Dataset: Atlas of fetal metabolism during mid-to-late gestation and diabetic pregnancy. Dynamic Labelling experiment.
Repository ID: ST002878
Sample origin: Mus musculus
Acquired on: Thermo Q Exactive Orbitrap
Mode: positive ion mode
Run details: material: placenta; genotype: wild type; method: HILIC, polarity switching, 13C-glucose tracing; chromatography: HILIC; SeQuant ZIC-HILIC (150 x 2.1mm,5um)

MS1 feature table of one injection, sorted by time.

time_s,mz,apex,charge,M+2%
643,155.9722,5.9e3,-,-
643,243.0257,4.6e3,-,-
643,277.0942,4.6e3,-,-
643,212.1145,4.3e3,-,-
643,369.0219,4.3e3,-,-
643,141.0656,3.3e3,-,-
643,141.1020,3.0e3,-,-
643,194.1366,3.0e3,-,-
646,109.0762,7.7e4,1,-
646,209.0684,2.3e4,-,-
646,111.0919,4.0e3,-,-
646,213.1841,3.3e3,-,-
650,328.0740,2.6e4,-,-
650,127.0389,4.1e3,-,-
650,97.0763,3.9e3,-,-
650,153.0656,2.8e3,-,-
650,121.0284,2.6e3,-,-
650,85.0765,2.5e3,-,-
653,204.1227,5.3e4,-,-
653,132.0766,4.9e4,-,-
653,362.9840,4.2e4,1,-
653,326.0018,3.7e4,-,-
653,341.0022,3.4e4,1,-
653,384.9659,3.0e4,-,-
653,163.1155,2.5e4,-,-
653,406.9477,2.2e4,-,-
653,329.0120,1.7e4,-,-
653,148.0602,1.3e4,-,-
653,186.1597,1.2e4,-,-
653,365.9940,1.1e4,-,-
653,258.1093,1.1e4,-,-
653,387.9758,7.1e3,-,-
653,428.9299,6.6e3,-,-
653,409.9576,6.1e3,-,-
653,283.2817,4.7e3,-,-
657,266.9658,2.6e4,-,-
657,288.9475,8.6e3,-,-
657,269.9756,7.2e3,-,-
657,617.1044,6.5e3,-,-
660,158.1285,8.6e3,-,-
660,332.9111,6.2e3,-,-
660,310.9293,5.7e3,-,-
664,204.1471,1.4e4,-,-
664,284.8878,4.4e3,-,-
664,187.0963,3.6e3,-,-
664,206.0666,3.3e3,-,-
670,226.9038,2.8e4,-,-
670,244.9319,7.2e3,-,-
670,242.8778,5.4e3,-,-
670,444.2686,4.0e3,-,-
670,252.1435,3.1e3,-,-
670,88.0220,2.8e3,-,-
670,138.0911,2.4e3,-,-
670,370.1846,2.3e3,-,-
674,266.8961,1.3e4,-,-
674,246.9211,4.0e3,-,-
674,250.9993,2.8e3,-,-
674,244.1325,2.7e3,-,-
674,282.8701,2.7e3,-,-
677,301.1514,2.0e4,-,-
677,213.1204,9.1e3,-,-
677,115.1230,4.5e3,-,-
677,376.0164,3.9e3,-,-
677,163.1074,3.9e3,-,-
677,217.0530,3.7e3,-,-
677,304.8807,3.2e3,-,-
677,140.0371,3.1e3,-,-
677,247.9640,2.8e3,-,-
677,223.1685,2.6e3,-,-
681,340.8810,1.8e4,-,-
681,155.0787,1.2e4,-,-
681,177.0606,8.0e3,-,-
681,250.0375,7.2e3,-,-
681,70.0657,4.8e3,-,-
681,306.8698,3.8e3,-,-
681,290.8522,3.4e3,-,-
684,115.0866,4.9e4,1,-
684,279.6853,1.8e4,2,-
684,113.1092,6.8e3,-,-
684,382.8751,2.6e3,-,-
687,523.9963,7.8e4,1,-
687,545.9782,2.4e4,-,-
687,405.0081,2.1e4,-,-
687,499.0782,1.7e4,-,-
687,567.9600,1.5e4,-,-
687,589.9421,1.0e4,-,-
687,184.8885,1.0e4,-,-
687,212.0772,6.2e3,-,-
687,611.9233,5.5e3,-,-
687,271.2257,2.6e3,-,-
691,116.1070,1.4e4,-,-
691,145.1333,7.9e3,-,-
691,239.1129,7.3e3,-,-
691,224.8805,5.9e3,-,-
691,344.8907,3.4e3,-,-
691,186.1850,2.9e3,-,-
694,380.8734,8.7e3,-,-
694,446.8446,5.2e3,-,-
694,356.8546,4.1e3,-,-
694,145.0969,3.8e3,-,-
694,124.1121,3.6e3,-,-
694,158.0962,3.6e3,-,-
694,538.1606,2.7e3,-,-
694,88.0219,2.6e3,-,-
698,234.9171,6.5e4,-,-
698,274.9094,4.4e4,-,-
698,341.0023,2.5e4,-,-
698,112.1085,1.2e4,-,-
698,242.9066,1.0e4,-,-
698,266.9138,9.2e3,-,-
698,317.9960,7.1e3,-,-
698,714.5559,4.9e3,3,-
698,779.5147,4.7e3,-,-
698,101.0712,3.6e3,-,-
698,423.9595,3.5e3,-,-
698,166.0860,3.2e3,-,-
698,300.8840,2.8e3,-,-
698,130.0320,2.7e3,-,-
698,179.1063,2.5e3,-,-
701,144.9272,6.8e4,-,-
701,130.0861,5.5e4,-,-
701,288.2272,8.9e3,-,-
701,350.2272,8.2e3,-,-
701,184.9194,6.3e3,-,-
701,402.0143,4.0e3,-,-
701,156.9904,3.3e3,-,-
701,110.1047,3.2e3,-,-
701,327.0770,2.6e3,-,-
704,168.9457,3.7e4,-,-
704,220.9246,1.4e4,-,-
704,250.8911,1.2e4,-,-
704,144.1380,9.9e3,-,-
704,357.9882,7.2e3,-,-
704,175.1438,6.2e3,-,-
704,240.1700,4.8e3,-,-
704,366.8720,3.6e3,-,-
704,332.1844,3.3e3,-,-
704,255.0683,3.0e3,-,-
704,360.8630,2.8e3,-,-
708,190.1567,1.3e4,-,-
708,189.1667,1.0e4,-,-
708,116.0982,7.9e3,-,-
708,714.7236,7.1e3,-,-
708,189.1485,6.2e3,-,-
708,714.8076,6.0e3,-,-
708,204.9126,3.2e3,-,-
708,197.1168,3.1e3,-,-
708,128.9484,2.8e3,-,-
711,160.9011,4.6e3,-,-
711,117.0910,4.0e3,-,-
711,151.0863,3.2e3,-,-
711,187.0962,3.2e3,-,-
711,162.9067,3.1e3,-,-
711,172.1692,3.0e3,-,-
714,95.0607,5.2e4,-,-
714,292.8751,7.3e3,-,-
714,714.6393,5.5e3,-,-
714,230.9158,4.6e3,-,-
714,244.8698,3.6e3,-,-
714,224.1272,2.7e3,-,-
714,382.8755,2.5e3,-,-
714,397.9983,2.4e3,-,-
718,316.1872,4.0e3,-,-
718,346.8799,3.1e3,-,-
718,291.1692,3.0e3,-,-
721,88.1125,2.2e4,-,-
721,212.0774,5.7e3,-,-
721,318.8991,4.6e3,-,-
721,218.1494,3.1e3,-,-
721,209.1535,2.6e3,-,-
724,126.0546,3.0e3,-,-
724,290.8524,2.6e3,-,-
728,487.2118,3.2e4,1,-
728,72.0813,2.2e4,-,-
728,509.1937,8.9e3,-,-
728,398.8388,4.3e3,-,-
728,531.1752,3.9e3,-,-
728,262.1429,3.0e3,-,-
728,240.9178,2.8e3,-,-
728,141.1020,2.6e3,-,-
728,314.0163,2.4e3,-,-
731,144.1017,7.9e4,1,-
731,347.1414,3.4e4,1,-
731,369.1233,1.2e4,-,-
731,140.9588,5.2e3,-,-
731,163.1074,4.3e3,-,-
731,292.0347,4.1e3,-,-
731,222.8876,3.0e3,-,-
735,219.9824,4.6e3,-,-
735,391.1051,4.6e3,-,-
735,136.1119,3.6e3,-,-
735,208.9339,3.5e3,-,-
735,153.0656,2.8e3,-,-
735,80.9483,2.8e3,-,-
738,183.1100,2.8e4,-,-
738,372.2149,2.7e4,1,-
738,205.0920,2.1e4,-,-
738,98.0967,1.2e4,-,-
738,245.0840,7.3e3,-,-
738,162.1252,6.5e3,-,-
